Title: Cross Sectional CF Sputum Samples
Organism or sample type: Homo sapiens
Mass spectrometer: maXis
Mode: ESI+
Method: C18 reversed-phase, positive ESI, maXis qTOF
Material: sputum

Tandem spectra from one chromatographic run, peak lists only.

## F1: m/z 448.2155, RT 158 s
strong (>30%): 127.0846 155.0808 227.1001 244.1285 331.1623
medium (5-30%): 82.9419 110.0688 110.9995 114.8567 130.0543 130.0860 147.0764 185.0903 186.1499 188.1051 193.9295 202.1169 228.7850 253.1332 255.1392 262.9843 309.1256 323.1707 348.6631 357.7601 367.1952 402.0156 418.1615

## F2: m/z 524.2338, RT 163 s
strong (>30%): 136.0752 248.0906
medium (5-30%): 74.9934 86.0962 91.0515 129.1019 133.0597 137.0768 139.0505 179.1304 185.0558 196.0223 207.1182 212.1149 213.0498 231.0619 233.0958 249.1868 277.1472 279.0936 324.0759 339.2547 345.1346 347.6727 347.8766 381.2305 392.1863 454.2579

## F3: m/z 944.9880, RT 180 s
strong (>30%): 219.1113 240.0977 244.1245 297.1577 347.7022 348.1991 354.1686 355.1814 362.9410 389.0561 468.2393 495.7740 496.2743 497.2594 559.8249 595.9720 597.3316 644.8177 672.8475 673.3803 694.3933 695.3979 746.8779 765.3973 776.4417 920.6317 925.2939 944.9920

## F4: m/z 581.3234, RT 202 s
strong (>30%): 279.1333
medium (5-30%): 53.9300 126.9513 197.1004 227.0624 247.1658 261.1649 277.8732 280.1398 287.1314 305.1332 309.6961 346.1410 351.1731 358.2143 359.2807 391.0075 407.2498 410.1675 419.4633 424.0929 424.2593 427.9374 439.0500 443.2587 465.7566 534.9628 573.8198

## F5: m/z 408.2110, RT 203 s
strong (>30%): 182.0850 188.0710 353.1979
medium (5-30%): 84.0479 100.0715 110.0730 112.0849 132.0454 136.0745 140.1003 144.0776 146.0566 159.0978 172.8829 179.1384 181.1046 184.1510 187.0813 206.1004 233.1353 241.1616 251.1067 274.0722 277.0951 324.1475 353.7108 367.1929 406.1995

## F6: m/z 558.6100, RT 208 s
strong (>30%): 188.0691 189.0671
medium (5-30%): 100.0377 136.0753 146.0644 160.0385 187.0950 200.1435 205.0963 226.1378 247.1128 264.1494 268.1383 279.1738 320.1657 340.1854 345.1901 348.1696 408.7276 422.2446 459.8381 467.9172 480.7538 488.7720 507.4897 522.2755 540.2081 541.2375

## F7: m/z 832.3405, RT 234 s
strong (>30%): 229.1531
medium (5-30%): 179.0371 211.1431 214.9061 229.0766 257.1241 272.1699 286.1767 305.1990 340.1447 355.1514 358.2488 395.0901 455.1746 495.2444 532.2027 577.8884 583.5746 609.3922 619.7608 621.1869 641.1832 671.6326 680.2532 719.3533 758.0508 760.6638 829.4379

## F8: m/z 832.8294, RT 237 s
strong (>30%): 229.1553 230.1572
medium (5-30%): 91.0514 136.0800 169.0387 180.0600 183.1137 186.0738 187.1111 200.0871 200.2277 287.9166 295.1699 321.9606 411.1553 455.1658 529.9809 541.2199 542.2180 551.8108 558.3912 579.0455 652.4575 679.8179 699.2432 768.1882 773.2322 811.3286

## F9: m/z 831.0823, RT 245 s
strong (>30%): 286.1737
medium (5-30%): 111.9145 116.0707 145.0562 154.9494 179.2182 183.1519 198.1153 202.0914 207.0957 215.1628 236.8346 268.1609 287.1778 324.1761 326.1656 339.0570 352.1162 362.1312 385.2388 414.1346 415.2721 438.2327 474.2422 509.0043 510.2968 614.3273 726.8267

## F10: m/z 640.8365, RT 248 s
strong (>30%): 263.1354
medium (5-30%): 84.0834 148.0571 192.0212 212.1438 217.1355 219.1231 233.1258 250.1279 254.1557 266.0167 279.0939 279.1172 323.1736 324.1760 344.2119 378.7001 415.6853 416.8696 441.2227 454.2494 460.2599 463.2672 477.2772 574.7676 586.3154 599.2961 615.3052

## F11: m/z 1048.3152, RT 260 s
strong (>30%): 279.1340
medium (5-30%): 136.0754 200.1265 204.0829 226.1167 226.1735 265.0676 279.1757 280.1378 281.1356 317.2023 420.1677 448.7245 514.1974 568.1906 570.3011 570.3629 641.3345 662.8675 663.3692 682.0278 764.8751 835.4241 836.4520 941.5219 957.5402 994.1520 1032.1467

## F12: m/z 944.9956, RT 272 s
strong (>30%): 217.0857 233.1626 252.1378 302.2060 303.1709 401.2187 402.2267 487.2172 507.3193 512.2070 588.7584 614.3259 615.3319 621.8215 633.3351 681.8514 684.7770 687.8861 701.9036 729.3832 733.1644 765.7772 804.3004 846.0977 877.4665 898.9329 902.9425 945.0043

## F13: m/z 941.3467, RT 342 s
strong (>30%): 194.0817 204.0830 219.0967 315.0535 351.1954 471.8469 487.0374 528.8011 562.9904 615.1279 655.8338 660.1682 703.3844 703.4266 703.9750 734.9472 758.9493 759.6011 783.0422 826.6550 835.9228 847.7755 878.0286 882.8713 884.0944 904.5084 927.0670 937.1904

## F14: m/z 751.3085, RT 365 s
strong (>30%): 437.1926
medium (5-30%): 86.0962 120.9694 146.9853 184.9748 187.1413 197.1318 222.1233 249.1686 257.1979 297.2026 337.1201 339.2184 341.1800 406.9615 415.2118 434.9158 438.1933 448.8809 488.2007 494.0515 535.9478 588.8508 591.7825 593.3842 609.5208 612.2181 634.4420

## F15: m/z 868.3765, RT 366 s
strong (>30%): 453.1670
medium (5-30%): 270.9812 437.1850 454.1704 455.1681
weak (<5%): 120.0834 143.0927 263.9041 307.9527 345.0168 404.0073 438.1940 446.9792 450.9597 451.8340 452.4807 453.0644 453.2255 456.1655 456.9188 469.9709 492.8902 499.0971 524.9597 604.9651 611.6084 721.0776 736.8353

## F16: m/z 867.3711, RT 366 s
strong (>30%): 453.1667
medium (5-30%): 437.1922 454.1720 455.1682
weak (<5%): 112.1396 203.0816 208.9765 302.8836 303.0843 337.1306 343.1615 371.8647 382.9362 391.2235 434.2728 438.2140 438.2713 453.3346 453.7735 454.2354 454.2474 456.1736 457.7812 495.9836 499.3140 524.2896 597.2733 666.4908

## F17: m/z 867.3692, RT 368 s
strong (>30%): 453.1672
medium (5-30%): 437.1908 454.1674 455.1686 456.1682
weak (<5%): 132.0795 200.0307 213.0276 245.0388 259.8214 280.1075 314.7709 316.6854 323.3853 344.7097 368.9109 400.2275 413.0224 433.8584 453.0931 453.2718 453.3132 453.5164 456.9163 521.1351 544.7169 794.4416 804.8918

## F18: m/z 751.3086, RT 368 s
strong (>30%): 437.1917 438.1948
medium (5-30%): 131.9288 132.9881 155.0854 159.0866 188.0067 215.1509 241.0873 243.2993 293.6996 313.2773 338.1605 339.2910 367.8503 382.2244 397.9758 432.2326 437.2579 438.2497 439.1999 513.9131 521.9205 569.3849 661.3019
weak (<5%): 145.0968 546.9369 583.5073

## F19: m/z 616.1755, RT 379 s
strong (>30%): 558.1599 616.1730
medium (5-30%): 164.9185 197.0088 201.0866 282.9161 311.1314 327.0960 330.0038 337.2729 357.9329 443.0870 445.1187 457.2369 479.0855 491.0156 499.1586 504.7122 540.2308 555.2064 556.1857 557.1591 558.2363 559.1808 563.3912 599.4859 601.1566 614.1871

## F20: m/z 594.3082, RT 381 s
strong (>30%): 311.1244
medium (5-30%): 142.9372 160.9468 274.8755 311.1843 312.1292 313.1219 329.1358
weak (<5%): 62.9704 120.9560 122.9487 130.0405 138.0558 144.9302 162.0539 165.0205 171.7945 192.7765 289.1403 290.1477 292.8953 294.0642 308.2939 309.0029 310.1641 312.1811 315.1237 352.1717

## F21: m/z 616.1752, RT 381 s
strong (>30%): 557.1631 558.1672 616.1740
medium (5-30%): 136.0614 216.0294 239.2050 270.9380 283.0128 292.2195 328.0995 330.0974 331.2216 337.2683 355.8258 358.9375 464.9455 497.8621 498.1665 503.2034 538.6098 544.3318 546.4766 555.1683 559.1709 566.3861 567.0202 602.8729 614.1701

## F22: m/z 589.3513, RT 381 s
strong (>30%): 120.9585 289.1435
medium (5-30%): 67.0572 138.9651 154.9282 156.9625 172.9427 190.9505 192.9008 208.9620 239.2327 286.2054 287.1883 289.1800 290.1470 291.1433 305.1172 307.1537 308.1020 309.2371 313.1225 327.0957 338.1019 341.1355 342.1330 359.1346 365.1558 547.2390

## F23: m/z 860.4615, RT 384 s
strong (>30%): 311.1255
medium (5-30%): 140.9014 264.2721 290.1405 291.1509 295.9869 299.1554 308.1687 309.0976 312.1302 313.1134 314.2741 329.1389 330.1411 340.2806 352.1572 377.3899 387.2977 407.2418 443.0704 444.1715 447.0376 579.2563 596.3265 610.0699 649.9873 711.3042 785.1072

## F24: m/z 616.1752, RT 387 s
strong (>30%): 557.1628 616.1758
medium (5-30%): 138.0444 142.1359 154.1117 221.1051 221.1288 227.1283 266.1725 307.1785 325.2652 327.1034 331.1280 337.1016 363.1004 364.9323 373.9532 406.1315 441.1353 449.1165 499.1411 521.2402 556.1518 556.2236 557.3071 558.1655 559.1691 614.1824

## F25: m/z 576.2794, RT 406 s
strong (>30%): 459.2484
medium (5-30%): 82.0517 91.0571 104.1066 105.1112 114.0506 146.9837 176.0652 211.1344 252.8895 257.2453 273.0101 313.2725 339.0788 365.1750 387.2937 393.1683 400.0607 402.9046 415.2293 419.1862 459.3178 460.2527 460.3019 461.2531 518.3174 519.3175 524.6628

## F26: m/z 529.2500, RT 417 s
strong (>30%): 198.9741 437.2047 529.2548
medium (5-30%): 81.0679 98.9847 104.1052 117.9493 123.0442 125.0079 137.0186 140.0621 146.9827 173.0214 175.0328 176.0679 184.0700 199.9747 242.2742 302.2198 304.1374 320.1228 323.2675 375.8313 389.3065 438.2051 439.2130 455.2220 467.1948

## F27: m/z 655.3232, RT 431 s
strong (>30%): 339.1568
medium (5-30%): 70.9942 84.0481 128.0692 135.0032 142.9388 151.1181 164.9186 182.0529 216.7579 223.0573 252.8897 294.1466 334.1408 337.1088 338.1191 338.2486 340.1574 341.1424 341.1629 341.1981 342.1608 353.1129 357.1779 359.2770 359.3072 451.0438 655.3298

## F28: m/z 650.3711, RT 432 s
strong (>30%): 339.1558 340.1599
medium (5-30%): 135.0039 142.9384 247.9601 256.8851 287.1042 294.1462 317.1739 337.0971 338.9899 341.1596 357.1640 358.1714 363.1758 439.8123 471.0740 477.2032 488.1652 549.2501
weak (<5%): 56.9852 272.1699 318.1624 338.1021 339.2508 446.4113 505.2160 589.2792

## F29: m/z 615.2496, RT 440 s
strong (>30%): 337.1037
medium (5-30%): 140.0765 141.1609 142.0503 146.9825 159.9276 168.0604 185.9029 204.0940 218.0707 227.0800 227.2088 297.0477 301.1400 303.1463 313.0099 336.1163 338.1065 340.1152 341.2012 368.1666 414.2918 463.2025 504.3456 519.2036 555.3323 557.2076 557.4893

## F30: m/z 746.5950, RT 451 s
strong (>30%): 184.0740
medium (5-30%): 86.0942 97.0687 134.0287 167.0339 168.0706 179.8547 195.0050 285.8628 289.9136 315.1310 366.1406 393.1960 415.1221 487.0109 504.3595 511.3120 513.2872 547.3604 563.5367 564.8879 577.4968 579.5145 582.2646 605.5450 606.5526 711.5055 746.6011

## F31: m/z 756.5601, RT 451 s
strong (>30%): 184.0726
medium (5-30%): 93.8592 120.9671 138.0536 146.9833 168.0598 169.1964 176.0653 186.0783 239.1161 244.8429 253.2849 264.3151 306.7569 332.8990 339.2920 373.0386 401.0872 444.2594 460.2451 481.0019 521.5168 527.1794 559.4441 573.5012 644.2526 678.4245 697.4988

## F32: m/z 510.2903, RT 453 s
strong (>30%): 167.9783 449.2393
medium (5-30%): 124.9374 155.0080 169.8975 180.1824 182.9763 198.9691 208.1350 224.9579 242.2799 247.1277 250.0017 257.1173 261.2200 271.0653 285.2844 340.8081 367.2704 368.3265 386.9879 450.2328 453.0967 467.2542 469.2570 507.3182 508.5906 510.2945

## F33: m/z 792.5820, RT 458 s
strong (>30%): 184.0755 605.5493
medium (5-30%): 85.0680 95.0880 135.0061 149.1281 153.9783 154.0449 162.0453 164.0262 185.0750 194.2034 211.0477 243.1350 265.2508 267.2700 340.9077 341.3066 350.2681 352.2896 354.2896 533.3773 534.1626 606.5496 614.4471 735.3292 741.4656 789.5837

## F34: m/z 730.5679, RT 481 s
strong (>30%): 184.0735
medium (5-30%): 98.9866 104.1082 107.0845 110.8716 121.1004 135.0015 146.9344 173.1573 183.9431 185.0756 202.9880 205.1063 216.0937 229.1487 247.1874 294.3216 300.2908 337.2873 339.2868 340.2983 349.2085 377.2722 393.3020 546.4395 613.9050 633.4595 668.4846

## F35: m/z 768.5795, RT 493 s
strong (>30%): 184.0737
medium (5-30%): 63.0052 121.0502 144.0643 164.0049 185.0774 209.0053 311.8999 327.9810 334.8969 372.0181 410.2721 441.1226 494.1084 509.2823 514.9866 564.8832 595.4821 631.5519 707.4391 712.4922 725.5453 727.5733 728.5640 747.3943 752.5170 766.5833 768.5901

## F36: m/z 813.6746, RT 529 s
strong (>30%): 184.0724 809.5787
medium (5-30%): 76.9757 122.0759 138.0536 185.0741 186.0766 207.9979 226.9484 256.0702 274.0919 413.1398 448.2319 530.2189 537.2086 603.5276 627.5431 629.5509 630.5469 631.5593 632.5597 666.5216 752.5250 754.5338 756.5584 810.5870 811.6063 813.6814

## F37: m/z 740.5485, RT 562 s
strong (>30%): 184.0736
medium (5-30%): 54.9229 56.8938 120.9651 140.0604 146.9804 149.1308 174.9410 183.9759 184.9046 186.0796 265.2557 339.2990 366.2896 404.9949 441.2318 510.7466 519.4405 557.4551 571.4752 599.5042 601.5130 602.5281 602.5767 681.4719 681.5075 683.4971 737.5804

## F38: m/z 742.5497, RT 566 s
strong (>30%): 184.0741
medium (5-30%): 86.0953 146.9863 185.0773 201.1655 247.2469 506.3569 601.5214 605.5495 606.5519 681.4741 703.4695
weak (<5%): 95.0856 111.1167 115.0356 123.1214 125.0001 176.0652 184.0429 267.2598 279.2621 363.8618 421.9297 539.5332 551.5073 557.4584 602.5258 605.6110

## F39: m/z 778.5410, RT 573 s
strong (>30%): 184.0725
medium (5-30%): 136.0479 146.9796 164.0215 185.0761 186.0762 223.1586 254.0611 263.2426 299.9782 307.3065 340.3105 361.2753 387.2867 389.3020 390.3071 575.5200 595.4700 597.4885 599.5024 603.5265 605.5376 653.4901 721.4672 721.5799 723.5008 775.5936 778.5315

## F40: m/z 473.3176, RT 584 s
strong (>30%): 305.1291 361.1935 362.1970
medium (5-30%): 114.0934 121.1117 133.1031 135.0021 147.1192 164.0368 174.0352 184.8869 189.0035 200.7799 229.0953 233.0720 249.0672 250.0718 273.1159 304.0341 305.1696 306.1300 362.0411 362.2946 363.1957 379.2172 417.2529 418.2570 471.3346

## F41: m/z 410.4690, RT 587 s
strong (>30%): 410.4684
medium (5-30%): 54.0819 134.0239 157.0770 165.0868 184.8891 186.2217 187.2224 198.0702 213.1087 214.2544 242.2800 245.0946 266.0909 266.8859 276.1192 295.2481 297.1572 327.0775 330.9211 332.2279 408.3731

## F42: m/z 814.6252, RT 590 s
strong (>30%): 184.0735 207.9976
medium (5-30%): 66.9026 105.0191 127.1461 146.9813 151.0960 155.0062 155.1745 164.9874 185.0782 195.0015 209.0052 221.1404 270.9872 305.2615 382.9905 451.3898 605.5439 606.5746 627.5383 644.5097 670.2886 754.5302 756.5212 760.5870 811.5776 811.6153

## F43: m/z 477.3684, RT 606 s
strong (>30%): 85.1031 88.0793 90.9777 119.0684 171.1027 172.1705 178.0151 184.8859 204.0636 225.0395 228.2273 230.1165 244.8342 254.0581 256.2664 286.8188 292.2239 298.3418 300.8433 307.0990 337.1132 342.2130 343.2177 374.1769 392.1216 432.5317 444.4156 475.3825

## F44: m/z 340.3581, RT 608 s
strong (>30%): 340.3561
medium (5-30%): 89.0746 189.1429 200.0932 213.1008 215.0962 242.8475 243.1202 253.1337 280.1251 284.2908 296.1486 297.1534 338.7759

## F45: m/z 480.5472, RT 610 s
strong (>30%): 480.5462
medium (5-30%): 87.9766 97.1031 100.0835 116.1107 120.9913 160.0335 181.0860 187.0597 191.1354 195.9668 196.8639 223.1138 228.2292 256.2615 256.2959 257.2669 291.9517 441.2941 460.4694 476.4919
weak (<5%): 90.9767 105.0172 225.0361 242.9866 257.2967 366.2361 462.3268

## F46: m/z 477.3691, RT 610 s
strong (>30%): 71.0310 87.9747 114.8909 135.0041 135.0248 148.9584 158.9590 159.0192 168.0324 184.9803 189.1508 191.0420 199.1745 216.9245 217.9332 220.9545 250.0779 256.2675 298.8944 307.1089 312.3286 335.2174 338.0952 366.2856 431.3907 475.2864 475.3384 475.4294

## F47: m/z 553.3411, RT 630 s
strong (>30%): 497.2756 498.2824 550.6276 551.6342
medium (5-30%): 57.9799 117.9861 126.0684 156.9851 164.0442 169.0672 204.9729 233.0200 236.9785 242.0485 263.9620 271.3378 283.2668 304.3143 365.0006 365.3539 379.1414 424.0561 441.2123 459.2159 499.2877 533.4926 535.2158 550.7302

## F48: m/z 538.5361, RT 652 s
strong (>30%): 282.2788 283.2799 536.5752
medium (5-30%): 71.9283 134.0262 135.0014 146.0153 162.9915 192.9890 196.8746 209.0222 216.9214 234.9535 242.8838 256.2672 281.2921 282.2039 285.3094 299.3078 300.3113 310.3138 329.1985 369.0863 406.2228 437.4803 471.3669 482.5327 492.5590

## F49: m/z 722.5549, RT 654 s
strong (>30%): 722.5516
medium (5-30%): 55.9203 80.9463 87.0482 101.0983 121.1028 145.0851 169.1061 184.0743 186.1201 216.9236 233.1688 269.2299 279.1174 295.8982 304.0024 314.0207 316.9159 353.3111 356.2016 361.2700 364.2529 384.8997 447.3448 462.1046 596.9776 653.0981 719.5006

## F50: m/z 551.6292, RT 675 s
strong (>30%): 551.6331
medium (5-30%): 87.9804 88.9733 90.9777 134.0220 176.0668 184.1674 184.8884 190.0197 204.9845 216.9240 219.9305 220.1045 228.2294 253.9185 268.3372 282.3164 283.1373 296.2542 299.3515 301.1396 314.8811 346.9619 365.2024 414.9998 495.5715 501.0934 549.3771

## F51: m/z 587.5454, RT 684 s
strong (>30%): 216.9212 587.5480
medium (5-30%): 90.9782 123.1304 128.9504 136.0084 147.0504 150.0645 158.9641 162.9970 176.0644 217.0889 221.0048 233.0233 242.1446 245.9519 259.9726 280.9638 289.1699 312.0372 315.1915 315.8588 349.1610 361.0014 365.1339 385.2393 534.5543 584.3059
